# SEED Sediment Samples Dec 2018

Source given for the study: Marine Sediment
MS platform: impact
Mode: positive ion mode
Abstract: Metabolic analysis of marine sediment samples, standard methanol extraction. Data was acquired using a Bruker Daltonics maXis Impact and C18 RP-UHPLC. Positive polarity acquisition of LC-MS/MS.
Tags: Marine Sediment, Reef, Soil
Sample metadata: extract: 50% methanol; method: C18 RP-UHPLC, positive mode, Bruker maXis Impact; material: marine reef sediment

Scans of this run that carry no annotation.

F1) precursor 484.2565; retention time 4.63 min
{121.0767, 20};
{215.1262, 24};
{229.1434, 100};
{230.1460, 22};
{484.2545, 52}

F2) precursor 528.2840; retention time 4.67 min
{133.0847, 9};
{215.1252, 8};
{229.1435, 100};
{230.1477, 11};
{231.1495, 5};
{273.1731, 7};
{317.1997, 8};
{318.2013, 4};
{508.2783, 5};
{525.2623, 4};
{528.2825, 86}

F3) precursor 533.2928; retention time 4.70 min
{531.2785, 9};
{533.2947, 100}

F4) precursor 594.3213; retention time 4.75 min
{89.0590, 4};
{214.9104, 4};
{215.1284, 14};
{216.1319, 5};
{229.1432, 18};
{419.2218, 4};
{591.3359, 37};
{592.3335, 14};
{594.3225, 100}

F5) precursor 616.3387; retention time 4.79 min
{133.0861, 7};
{204.9726, 13};
{215.1285, 17};
{216.1308, 8};
{229.1416, 11};
{269.9381, 11};
{273.0720, 7};
{289.9494, 7};
{309.9523, 8};
{311.9436, 8};
{331.9527, 19};
{351.9595, 12};
{393.9674, 19};
{395.9677, 13};
{413.9762, 29};
{415.9715, 20};
{455.9938, 18};
{475.9907, 29};
{477.9455, 8};
{477.9884, 34};
{540.0055, 97};
{558.0164, 36};
{613.3596, 9};
{614.3341, 8};
{616.3374, 100}

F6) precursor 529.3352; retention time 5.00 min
{527.1229, 4};
{529.3353, 100}

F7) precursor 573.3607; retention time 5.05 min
{128.9567, 3};
{573.3583, 100}

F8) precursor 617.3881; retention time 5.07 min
{168.0030, 4};
{248.9786, 3};
{289.9421, 7};
{290.9278, 4};
{291.9431, 3};
{292.9175, 3};
{331.9503, 11};
{333.9515, 3};
{349.9610, 4};
{351.9600, 8};
{352.9457, 4};
{353.9547, 3};
{373.9647, 3};
{391.9743, 4};
{393.9709, 22};
{411.9861, 4};
{413.9789, 13};
{415.9737, 14};
{455.9877, 16};
{457.9819, 5};
{475.9940, 19};
{477.9892, 35};
{495.9971, 4};
{540.0059, 100};
{541.0087, 3};
{558.0163, 30};
{617.3874, 89}

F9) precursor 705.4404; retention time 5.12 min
{627.4205, 2};
{644.0101, 11};
{703.4194, 2};
{705.4389, 100}

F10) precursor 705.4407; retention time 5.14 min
{199.1367, 4};
{644.0068, 26};
{645.0081, 5};
{703.4136, 10};
{705.4380, 100}

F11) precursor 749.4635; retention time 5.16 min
{129.0528, 7};
{746.4248, 4};
{747.4528, 5};
{749.4692, 100}

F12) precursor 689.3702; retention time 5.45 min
{80.9461, 3};
{215.1336, 2};
{226.9530, 2};
{687.3976, 4};
{689.3721, 100}

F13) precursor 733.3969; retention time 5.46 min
{158.9695, 2};
{733.4000, 100}

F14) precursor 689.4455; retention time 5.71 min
{323.2568, 4};
{324.2616, 1};
{657.8799, 1};
{686.4163, 3};
{687.4437, 4};
{689.4451, 100}

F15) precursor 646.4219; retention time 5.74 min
{89.0606, 6};
{323.2590, 27};
{643.4037, 40};
{644.0135, 12};
{644.4164, 13};
{646.4225, 100}

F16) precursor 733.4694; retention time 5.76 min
{64.9799, 2};
{323.2605, 8};
{607.0014, 2};
{730.4470, 3};
{731.4575, 13};
{733.4708, 100}

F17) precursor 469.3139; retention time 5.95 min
{171.0635, 4};
{173.0780, 3};
{215.0892, 13};
{217.1051, 5};
{259.1153, 60};
{260.1176, 8};
{261.1298, 7};
{467.2997, 4};
{469.3142, 100}

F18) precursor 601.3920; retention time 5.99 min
{217.1020, 2};
{259.1118, 5};
{260.1210, 3};
{303.1434, 6};
{347.1654, 3};
{391.1942, 3};
{392.2031, 2};
{599.3794, 13};
{601.3925, 100}

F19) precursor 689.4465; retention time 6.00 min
{80.9480, 3};
{303.1431, 3};
{687.4277, 48};
{689.4464, 100}

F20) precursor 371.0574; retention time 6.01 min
{101.0584, 5};
{129.0542, 6};
{268.2643, 8};
{270.9760, 6};
{371.0577, 100}

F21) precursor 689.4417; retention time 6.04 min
{128.9512, 2};
{226.9543, 2};
{687.4269, 54};
{689.4445, 100}

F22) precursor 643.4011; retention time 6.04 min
{323.2549, 17};
{641.3832, 16};
{643.3997, 100}

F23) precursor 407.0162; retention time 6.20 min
{153.0886, 4};
{163.0099, 6};
{171.0995, 22};
{217.0609, 37};
{247.1152, 3};
{248.1162, 5};
{256.0662, 2};
{260.0860, 3};
{261.0935, 2};
{275.1035, 14};
{276.1079, 7};
{277.1262, 3};
{293.1109, 4};
{311.0854, 3};
{312.0892, 5};
{314.0842, 7};
{334.0739, 8};
{335.0784, 6};
{336.0727, 4};
{337.0849, 3};
{369.0410, 12};
{369.1898, 3};
{370.0434, 4};
{371.0434, 7};
{372.0455, 4};
{405.0188, 72};
{405.2305, 4};
{407.0150, 100}

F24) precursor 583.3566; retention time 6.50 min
{128.9542, 6};
{558.0225, 9};
{583.3570, 100}

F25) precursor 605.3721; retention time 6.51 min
{89.0603, 5};
{90.9754, 4};
{262.9222, 6};
{307.2612, 7};
{371.1599, 4};
{602.3706, 4};
{602.8478, 4};
{605.3683, 100}

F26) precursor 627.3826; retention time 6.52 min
{123.1172, 3};
{133.0844, 3};
{287.9536, 3};
{307.2652, 4};
{308.2720, 4};
{354.9403, 3};
{478.0013, 4};
{542.0074, 3};
{561.3440, 3};
{624.0334, 43};
{624.3640, 6};
{624.8801, 3};
{625.0370, 11};
{625.3940, 3};
{627.3816, 100}

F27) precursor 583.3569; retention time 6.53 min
{81.0704, 2};
{89.0598, 4};
{95.0856, 2};
{200.9475, 3};
{264.9291, 2};
{307.2622, 8};
{558.0147, 4};
{580.8473, 3};
{581.3671, 5};
{583.3564, 100}

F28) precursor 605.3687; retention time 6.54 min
{89.0616, 4};
{307.2636, 13};
{308.2648, 4};
{539.3281, 2};
{602.3574, 7};
{603.3621, 4};
{605.3677, 100}

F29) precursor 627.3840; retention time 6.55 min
{128.9526, 2};
{133.0843, 3};
{158.9621, 2};
{226.9523, 2};
{288.9165, 3};
{307.2649, 4};
{542.0146, 3};
{560.0186, 3};
{561.3356, 2};
{623.0436, 2};
{624.0336, 37};
{624.3745, 3};
{625.0369, 7};
{625.3550, 2};
{627.3806, 100}

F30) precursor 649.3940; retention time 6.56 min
{89.0597, 2};
{307.2586, 4};
{583.3547, 5};
{583.8475, 2};
{646.3829, 3};
{646.8870, 3};
{647.3696, 2};
{647.8845, 2};
{649.3960, 100}
